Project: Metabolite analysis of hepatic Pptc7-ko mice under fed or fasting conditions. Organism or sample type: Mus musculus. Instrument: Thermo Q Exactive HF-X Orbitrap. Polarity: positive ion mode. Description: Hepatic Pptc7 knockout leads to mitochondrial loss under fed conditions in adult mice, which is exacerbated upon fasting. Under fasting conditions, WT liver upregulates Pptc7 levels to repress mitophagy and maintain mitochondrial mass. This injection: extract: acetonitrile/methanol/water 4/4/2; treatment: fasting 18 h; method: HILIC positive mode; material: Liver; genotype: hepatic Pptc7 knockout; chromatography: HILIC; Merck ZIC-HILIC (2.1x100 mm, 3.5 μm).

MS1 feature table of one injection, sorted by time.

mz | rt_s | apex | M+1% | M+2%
150.076 | 244 | 4.1e5 | - | -
104.993 | 245 | 2.4e6 | - | -
175.023 | 245 | 3.4e5 | - | -
214.253 | 246 | 2.3e6 | - | -
382.295 | 246 | 4.6e5 | 23 | -
126.066 | 248 | 3.8e5 | - | -
166.098 | 248 | 3.5e5 | - | -
132.066 | 248 | 2.3e5 | - | -
123.941 | 249 | 1.3e6 | - | -
114.092 | 249 | 6.3e5 | - | -
356.279 | 251 | 8.6e5 | - | -
361.234 | 251 | 7.6e5 | 21 | -
358.295 | 251 | 3.1e5 | - | -
234.189 | 252 | 5.6e5 | 14 | -
272.186 | 253 | 2.0e6 | 14 | -
892.694 | 253 | 2.5e5 | - | -
432.384 | 253 | 4.6e5 | 33 | -
123.056 | 254 | 2.1e6 | - | -
216.142 | 254 | 4.9e5 | - | -
329.280 | 256 | 8.5e5 | 20 | -
186.185 | 256 | 4.4e5 | - | -
263.110 | 256 | 2.7e5 | - | -
200.201 | 257 | 5.2e5 | 13 | -
186.222 | 259 | 4.3e5 | - | -
330.264 | 260 | 3.1e5 | - | -
328.248 | 260 | 6.9e5 | 22 | -
226.082 | 260 | 3.5e5 | - | -
123.941 | 261 | 1.1e6 | - | -
889.528 | 261 | 2.9e5 | - | -
129.077 | 263 | 3.6e5 | - | -
516.299 | 265 | 6.3e5 | 28 | -
774.533 | 266 | 9.8e5 | 47 | 9
709.515 | 266 | 5.0e5 | 24 | -
331.205 | 266 | 4.1e5 | - | -
143.082 | 266 | 2.6e5 | - | -
112.087 | 267 | 2.0e6 | - | -
123.941 | 267 | 1.1e6 | - | -
300.290 | 267 | 9.9e5 | 19 | -
118.087 | 267 | 8.4e5 | - | -
149.019 | 267 | 6.4e5 | - | -
201.196 | 267 | 2.6e5 | - | -
164.992 | 267 | 2.5e5 | - | -
86.097 | 267 | 9.2e5 | - | -
400.317 | 269 | 5.9e5 | - | -
302.233 | 270 | 2.4e5 | - | -
217.191 | 270 | 2.2e5 | - | -
157.170 | 271 | 5.3e5 | - | -
228.232 | 271 | 4.1e5 | - | -
74.097 | 272 | 7.1e5 | - | -
228.269 | 273 | 4.1e5 | - | -
232.119 | 274 | 1.4e6 | 12 | 9
345.257 | 274 | 7.5e5 | 21 | -
130.255 | 274 | 7.2e5 | - | -
321.203 | 274 | 7.1e5 | - | -
164.057 | 274 | 4.3e5 | - | -
182.190 | 274 | 2.5e5 | - | -
131.157 | 278 | 8.9e5 | - | -
104.107 | 278 | 8.3e5 | - | -
544.363 | 278 | 7.7e5 | - | -
74.097 | 279 | 7.5e5 | - | -
172.079 | 279 | 3.5e5 | - | -
505.411 | 280 | 1.2e6 | 34 | -
545.367 | 280 | 2.3e5 | - | -
216.142 | 280 | 2.3e6 | 12 | -
130.524 | 280 | 2.9e5 | - | -
129.796 | 280 | 2.8e5 | - | -
124.898 | 282 | 2.5e5 | - | -
305.226 | 283 | 5.0e5 | - | -
126.896 | 283 | 2.7e5 | - | -
289.249 | 284 | 1.5e6 | 18 | -
200.237 | 284 | 2.0e6 | 14 | -
282.279 | 288 | 6.0e5 | 24 | -
290.269 | 289 | 8.9e5 | - | -
270.315 | 289 | 4.4e5 | - | -
274.201 | 289 | 2.5e5 | - | -
124.087 | 290 | 2.8e6 | - | -
99.056 | 290 | 6.2e5 | - | -
98.072 | 290 | 4.4e5 | - | -
112.051 | 293 | 2.3e6 | 5 | -
276.088 | 295 | 2.9e6 | 11 | -
344.316 | 295 | 2.5e5 | - | -
298.274 | 295 | 2.4e5 | - | -
175.126 | 296 | 3.7e5 | - | -
174.149 | 297 | 1.4e6 | - | -
172.206 | 297 | 4.3e5 | - | -
104.993 | 298 | 2.4e6 | 3 | -
292.061 | 298 | 5.9e5 | - | -
286.310 | 299 | 7.3e5 | - | -
256.101 | 299 | 3.7e5 | - | -
242.284 | 299 | 3.4e5 | - | -
166.098 | 299 | 3.0e5 | - | -
230.140 | 299 | 2.9e5 | - | -
156.138 | 301 | 8.0e5 | - | -
360.286 | 304 | 5.1e5 | 19 | -
799.511 | 304 | 3.9e5 | - | -
162.058 | 304 | 3.0e5 | - | -
155.154 | 305 | 2.5e5 | - | -
316.285 | 305 | 9.4e5 | 21 | -
200.164 | 305 | 3.8e5 | - | -
188.056 | 308 | 2.8e5 | - | -
258.279 | 310 | 2.4e6 | 18 | -
317.172 | 310 | 4.9e5 | - | -
727.466 | 310 | 3.0e5 | - | -
750.521 | 310 | 2.8e5 | - | -
920.725 | 310 | 2.3e5 | 51 | -
227.970 | 310 | 4.4e5 | - | -
190.015 | 311 | 2.6e5 | - | -
214.253 | 312 | 2.5e5 | - | -
211.996 | 312 | 1.3e6 | - | -
246.243 | 315 | 1.2e6 | - | -
305.226 | 315 | 1.2e6 | - | -
296.974 | 315 | 2.7e5 | - | -
132.048 | 316 | 4.6e5 | - | -
298.115 | 318 | 5.7e5 | 16 | -
334.295 | 319 | 2.3e5 | - | -
79.990 | 320 | 9.8e5 | - | -
892.694 | 321 | 1.5e6 | 60 | -
104.993 | 322 | 2.3e6 | 3 | -
106.069 | 322 | 3.4e5 | - | -
894.701 | 323 | 2.8e5 | - | -
246.170 | 323 | 2.6e5 | - | -
141.913 | 325 | 2.3e5 | - | -
186.222 | 327 | 5.7e5 | 16 | -
323.124 | 327 | 2.8e5 | - | -
71.061 | 330 | 7.3e5 | - | -
301.194 | 331 | 1.6e6 | - | -
364.284 | 331 | 5.3e5 | 31 | -
86.097 | 331 | 1.6e6 | - | -
152.057 | 331 | 2.3e5 | - | -
172.079 | 332 | 1.8e6 | - | -
208.118 | 334 | 2.7e5 | - | -
680.480 | 335 | 2.3e6 | 45 | 12
708.512 | 335 | 1.1e6 | - | -
695.499 | 335 | 4.6e5 | - | -
666.463 | 335 | 4.4e5 | - | -
104.993 | 337 | 2.4e6 | - | -
88.076 | 337 | 7.3e5 | - | -
106.087 | 337 | 2.3e5 | - | -
864.663 | 343 | 4.4e5 | 59 | -
462.394 | 343 | 2.2e5 | 32 | -
104.993 | 345 | 2.7e6 | - | -
123.941 | 345 | 1.3e6 | - | -
97.077 | 346 | 6.7e5 | - | -
84.081 | 348 | 6.9e5 | - | -
228.098 | 348 | 4.4e5 | - | -
112.051 | 351 | 3.0e6 | 5 | -
104.993 | 351 | 2.5e6 | 3 | -
277.140 | 351 | 1.0e6 | - | -
694.496 | 351 | 9.7e5 | - | -
446.254 | 351 | 3.4e5 | - | -
148.025 | 352 | 5.2e5 | - | -
356.254 | 352 | 4.6e5 | 23 | -
890.542 | 352 | 3.1e5 | 67 | -
139.915 | 354 | 1.3e6 | - | -
86.097 | 359 | 1.7e6 | - | -
216.067 | 360 | 3.2e5 | - | -
446.399 | 360 | 3.1e5 | 33 | -
186.185 | 360 | 2.7e5 | - | -
665.460 | 361 | 2.5e6 | - | -
200.165 | 361 | 1.4e6 | 13 | -
538.281 | 361 | 1.3e6 | - | -
194.085 | 361 | 1.0e6 | - | -
498.288 | 361 | 8.0e5 | - | -
709.515 | 361 | 6.0e5 | 27 | -
81.045 | 364 | 6.9e5 | - | -
188.056 | 364 | 2.3e5 | - | -
448.379 | 364 | 2.4e5 | - | -
208.004 | 366 | 2.5e5 | - | -
374.363 | 367 | 8.0e5 | - | -
192.030 | 367 | 7.6e5 | - | -
262.238 | 367 | 4.8e5 | - | -
534.329 | 367 | 3.4e5 | - | -
460.269 | 369 | 3.6e5 | - | -
776.557 | 369 | 2.8e5 | 43 | -
539.284 | 370 | 3.8e5 | - | -
533.326 | 371 | 1.2e6 | - | -
102.092 | 371 | 8.4e5 | - | -
161.128 | 375 | 4.4e5 | - | -
174.185 | 377 | 1.9e6 | 15 | -
104.993 | 377 | 2.5e6 | - | -
462.267 | 377 | 7.9e5 | - | -
184.064 | 378 | 3.1e5 | - | -
752.560 | 378 | 2.8e5 | - | -
463.270 | 379 | 2.7e5 | - | -
142.123 | 381 | 4.6e5 | - | -
748.528 | 381 | 8.9e5 | 44 | -
113.071 | 381 | 5.0e5 | - | -
98.072 | 381 | 4.7e5 | - | -
607.391 | 381 | 3.4e5 | - | -
346.331 | 382 | 2.4e6 | - | -
750.543 | 382 | 3.7e5 | - | -
104.993 | 383 | 2.7e6 | - | -
86.097 | 383 | 1.6e6 | - | -
112.087 | 383 | 1.1e6 | - | -
194.154 | 383 | 5.5e5 | - | -
148.060 | 383 | 6.2e5 | - | -
307.147 | 384 | 7.3e5 | 18 | -
347.335 | 384 | 5.2e5 | - | -
167.129 | 384 | 2.8e5 | - | -
481.281 | 385 | 2.5e5 | - | -
